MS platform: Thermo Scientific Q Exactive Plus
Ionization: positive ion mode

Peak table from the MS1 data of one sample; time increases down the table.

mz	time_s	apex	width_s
398.2749	608	5.2e5	12
584.0121	609	1.3e6	6
520.2386	609	6.7e5	5
601.0376	610	4.7e6	6
473.6310	610	3.4e6	4
595.3623	610	1.7e6	6
589.6868	610	1.6e6	5
701.4292	610	1.2e6	4
467.9557	610	1.1e6	5
462.2799	610	7.3e5	4
455.2871	610	6.3e5	4
456.6045	610	6.1e5	4
495.2961	610	5.5e5	4
438.2336	610	5.3e5	6
692.9163	610	5.2e5	5
455.5381	610	5.1e5	4
614.3780	610	3.4e6	4
620.0533	610	3.4e6	3
608.7023	610	2.7e6	4
461.0354	610	2.4e6	3
469.7996	610	2.3e6	3
461.2862	610	2.2e6	3
465.5430	610	2.0e6	3
456.7788	610	2.0e6	4
469.5486	610	1.9e6	3
465.2920	610	1.9e6	4
457.0296	610	1.9e6	3
474.5575	610	1.2e6	4
858.4325	610	5.5e5	9
591.0215	611	1.4e6	6
585.3458	611	5.8e5	6
565.3960	612	9.1e5	3
463.6156	612	7.7e5	6
686.4059	612	6.3e5	6
256.1457	612	5.6e5	3
615.7132	613	4.7e6	6
610.0379	613	1.7e6	6
604.3624	613	1.5e6	5
598.6875	613	1.4e6	6
605.6968	613	1.2e6	6
466.2938	613	9.6e5	5
466.5445	613	7.7e5	5
449.2667	613	5.1e5	2
488.3065	614	3.8e6	10
466.7569	614	3.5e6	4
472.2931	614	2.9e6	3
629.0531	614	2.8e6	3
480.5552	614	2.7e6	4
634.7287	614	2.7e6	3
480.8060	614	2.7e6	4
467.7853	614	2.5e6	3
476.2988	614	2.5e6	3
472.0420	614	2.5e6	4
476.5494	614	2.4e6	3
623.3777	614	2.2e6	3
468.0361	614	2.2e6	4
431.2440	614	2.1e6	6
458.2436	614	2.0e6	4
482.6309	614	1.5e6	3
485.5640	614	1.4e6	4
476.9555	614	1.2e6	4
723.4424	614	1.0e6	3
422.7306	614	1.0e6	6
932.5059	614	7.4e5	4
481.3078	614	6.1e5	4
468.5378	614	6.1e5	3
471.6147	614	5.9e5	3
414.2174	614	5.9e5	6
714.9292	614	5.8e5	3
472.7944	614	5.5e5	4
477.0509	614	5.2e5	3
119.0856	614	7.9e5	6
376.2331	614	5.8e5	4
243.1108	616	4.6e6	4
630.3885	616	3.7e6	6
234.5975	616	1.9e6	4
477.5509	616	1.6e6	5
477.3012	616	1.5e6	4
624.7131	616	1.3e6	6
619.0375	616	1.1e6	5
460.2467	616	1.0e6	7
613.3631	616	8.9e5	6
478.2904	616	8.7e5	6
503.2242	616	8.7e5	3
464.5304	616	6.3e5	5
416.2204	616	5.6e5	9
464.7813	616	5.6e5	5
473.0438	616	5.4e5	6
468.7873	616	5.4e5	6
517.3087	616	5.4e5	4
473.2952	616	5.2e5	5
460.5245	616	5.2e5	5
469.0377	616	5.1e5	5
655.0792	617	4.2e6	3
483.0483	617	3.0e6	3
483.2992	617	2.9e6	3
491.5616	617	2.9e6	3
491.8124	617	2.8e6	4
487.3051	617	2.7e6	3
487.5558	617	2.6e6	3
